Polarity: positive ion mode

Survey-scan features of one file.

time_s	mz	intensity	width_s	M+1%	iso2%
1098	287.876	3.0e1	5	-	-
1098	129.040	1.0e1	5	-	-
1099	114.970	2.7e1	4	-	-
1099	180.988	9.1e0	4	-	-
1100	126.963	8.1e0	3	-	-
1100	118.942	1.5e1	5	-	-
1101	334.866	2.7e1	3	-	-
1102	234.950	7.4e1	6	-	-
1102	148.961	9.1e0	3	-	-
1102	531.719	6.4e0	6	-	-
1102	574.688	6.1e0	5	-	-
1102	103.964	5.7e0	5	-	-
1103	186.962	9.1e1	4	-	-
1103	111.028	4.1e1	8	-	-
1103	101.042	1.5e1	6	-	-
1103	256.876	8.7e0	4	-	-
1103	457.810	4.1e0	7	-	-
1104	149.959	3.0e1	4	-	-
1104	100.507	1.1e1	7	-	-
1104	299.907	4.1e0	4	-	-
1104	139.966	6.6e1	7	-	-
1105	259.878	8.5e0	3	-	-
1105	139.023	1.5e1	5	-	-
1105	543.689	5.1e0	5	-	-
1106	234.945	5.4e1	4	-	-
1106	157.991	1.8e1	6	-	-
1106	246.860	1.4e1	4	-	-
1106	112.956	1.1e1	4	-	-
1106	128.950	3.1e1	4	-	-
1107	356.847	4.1e0	4	-	-
1107	340.837	4.0e0	4	-	-
1107	117.936	1.9e1	3	-	-
1109	697.619	4.1e0	5	-	-
1111	143.963	6.0e1	9	-	-
1111	236.942	2.9e1	3	-	-
1111	172.005	1.0e1	3	-	-
1111	131.984	6.1e0	4	-	-
1111	111.966	1.4e1	3	-	-
1112	139.967	4.7e1	3	-	-
1112	135.948	2.4e1	3	-	-
1112	238.933	1.1e1	5	-	-
1112	273.908	3.0e0	6	-	-
1112	334.873	1.2e1	4	-	-
1112	100.515	1.1e1	5	-	-
1113	165.450	1.2e1	3	-	-
1113	103.969	4.7e0	3	-	-
1113	336.791	4.4e0	4	-	-
1114	137.971	6.9e0	5	-	-
1115	186.961	7.3e1	6	-	-
1115	193.921	4.8e1	5	-	-
1115	200.994	7.0e0	5	-	-
1116	188.923	4.1e0	4	-	-
1116	118.948	5.8e1	7	-	-
1116	116.967	3.7e0	4	-	-
1117	102.091	6.1e0	3	-	-
1117	341.870	3.0e0	5	-	-
1117	142.962	3.9e1	3	-	-
1118	129.036	5.1e0	5	-	-
1118	140.957	1.0e1	5	-	-
1118	172.003	6.1e0	6	-	-
1119	143.966	5.9e1	5	-	-
1119	157.037	8.3e0	4	-	-
1119	101.047	8.1e0	2	-	-
1119	183.972	9.1e0	4	-	-
1121	117.939	2.6e1	5	-	-
1122	111.025	2.5e1	4	-	-
1122	100.929	7.3e0	4	-	-
1123	114.968	1.4e1	3	-	-
1123	139.971	3.7e1	4	-	-
1124	130.970	7.5e1	15	-	-
1124	142.967	3.9e1	6	-	-
1124	143.960	4.7e1	7	-	-
1124	107.958	2.0e1	4	-	-
1124	128.035	3.0e0	6	-	-
1125	129.039	1.0e1	4	-	-
1125	172.010	5.1e0	4	-	-
1126	149.960	1.4e1	6	-	-
1126	336.862	7.1e0	4	-	-
1126	101.040	1.3e1	5	-	-
1127	159.970	2.8e1	3	-	-
1127	276.904	7.1e0	5	-	-
1128	210.937	1.1e1	4	-	-
1129	105.963	5.1e0	5	-	-
1130	117.936	2.9e1	3	-	-
1130	126.945	4.3e0	5	-	-
1130	258.884	2.7e1	4	-	-
1130	145.929	2.6e1	4	-	-
1130	112.960	4.8e0	6	-	-
1131	176.985	4.1e0	5	-	-
1131	143.962	5.3e1	5	-	-
1131	142.969	3.7e1	5	-	-
1131	147.056	1.1e1	5	-	-
1131	101.044	9.1e0	4	-	-
1133	140.991	1.3e1	5	-	-
1133	144.987	7.0e0	5	-	-
1133	426.739	3.0e0	4	-	-
1133	505.719	3.0e0	4	-	-
1133	110.022	3.0e0	4	-	-
1134	107.076	2.0e0	7	-	-
1134	111.030	2.6e1	5	-	-
1134	101.049	1.0e1	6	-	-
1135	100.930	7.1e0	4	-	-
1135	256.900	2.0e0	4	-	-
1135	145.949	2.6e1	3	-	-
1135	154.971	1.6e1	5	-	-
1135	136.964	4.1e0	7	-	-
1136	143.094	3.0e0	3	-	-
1136	435.738	3.0e0	3	-	-
1136	184.986	1.7e1	4	-	-
1136	145.928	1.4e1	4	-	-
1136	263.878	1.2e1	6	-	-
1136	414.756	1.1e1	5	-	-
1136	155.974	5.7e0	4	-	-
1136	161.969	4.1e0	3	-	-
1137	114.992	8.1e0	4	-	-
1137	285.054	3.0e0	5	-	-
1138	130.970	6.6e1	10	-	-
1138	265.889	4.1e0	4	-	-
1139	462.758	3.0e0	3	-	-
1140	193.927	2.6e1	3	-	-
1140	565.715	2.0e0	3	-	-
1140	101.044	1.1e1	5	-	-
1141	439.771	4.1e0	3	-	-
1141	451.793	3.0e0	4	-	-
1141	437.751	2.0e0	5	-	-
1142	118.948	5.7e1	7	-	-
1142	111.033	2.3e1	7	-	-
1142	116.955	5.3e0	6	-	-
1142	117.940	2.9e1	13	-	-
1142	159.967	2.0e1	5	-	-
1142	126.973	5.1e0	7	-	-
1142	311.847	3.4e0	4	-	-
1143	299.899	4.1e0	2	-	-
1143	193.921	2.5e1	3	-	-
1144	113.962	3.3e1	6	-	-
1144	186.011	3.0e0	7	-	-
1145	135.948	5.0e1	11	-	-
1145	183.957	5.1e0	5	-	-
1145	213.920	7.1e0	5	-	-
1146	106.988	5.2e0	4	-	-
1146	160.982	5.1e0	5	-	-
1146	137.969	3.0e0	4	-	-
1146	101.049	1.4e1	5	-	-
1146	156.968	1.3e1	5	-	-
1146	243.024	2.0e0	3	-	-
1147	560.679	2.0e0	4	-	-
1147	128.947	2.6e1	4	-	-
1147	179.069	7.1e0	4	-	-
1148	100.927	5.1e0	6	-	-
1148	257.896	3.0e0	4	-	-
1149	163.939	2.1e1	5	-	-
1149	154.963	1.8e1	3	-	-
1149	147.049	7.1e0	6	-	-
1149	295.882	2.0e0	4	-	-
1149	193.926	2.3e1	3	-	-
1149	136.953	6.1e0	5	-	-
1150	143.961	4.7e1	8	-	-
1150	113.966	3.0e1	7	-	-
1150	142.963	2.9e1	9	-	-
1150	119.056	9.1e0	3	-	-
1150	111.030	2.6e1	8	-	-
1151	117.941	2.8e1	3	-	-
1151	146.940	3.1e1	8	-	-
1151	210.922	1.5e1	6	-	-
1152	153.932	4.5e0	3	-	-
1152	155.962	3.0e0	3	-	-
1152	321.903	2.0e0	5	-	-
1153	242.919	5.1e0	4	-	-
1153	186.967	5.2e1	3	-	-
1153	179.064	5.6e0	6	-	-
1154	151.955	1.7e1	7	-	-
1154	141.765	2.0e0	5	-	-
1155	151.069	2.0e0	6	-	-
1155	128.953	2.4e1	6	-	-
1155	203.041	6.1e0	3	-	-
1156	106.993	7.1e0	4	-	-
1156	649.600	3.0e0	3	-	-
1156	102.084	2.0e0	4	-	-
1156	195.912	1.1e1	3	-	-
1156	141.845	3.0e0	5	-	-
1157	153.964	7.1e0	3	-	-
1157	194.937	5.1e0	5	-	-
1157	240.931	2.0e0	3	-	-
1158	443.785	2.0e0	4	-	-
1159	107.073	3.0e0	4	-	-
1160	183.979	6.1e0	3	-	-
1160	101.051	1.1e1	4	-	-
1160	107.000	8.1e0	3	-	-
1160	272.856	2.0e0	4	-	-
1161	157.050	8.1e0	6	-	-
1161	119.052	1.0e1	10	-	-
1161	147.953	7.1e0	4	-	-
1162	143.962	4.8e1	9	-	-
1162	102.012	5.5e0	2	-	-
1162	142.963	2.3e1	4	-	-
1162	129.999	3.4e0	4	-	-
1163	375.828	2.0e0	4	-	-
1163	126.956	5.1e0	4	-	-
1163	115.007	3.0e0	6	-	-
1164	236.946	9.8e0	6	-	-
1165	117.933	2.7e1	5	-	-
1165	145.973	1.4e1	4	-	-
1165	128.949	2.2e1	4	-	-
1165	142.958	2.0e1	4	-	-
1166	130.967	4.8e1	4	-	-
1166	112.963	6.7e0	4	-	-
1168	144.998	7.1e0	4	-	-
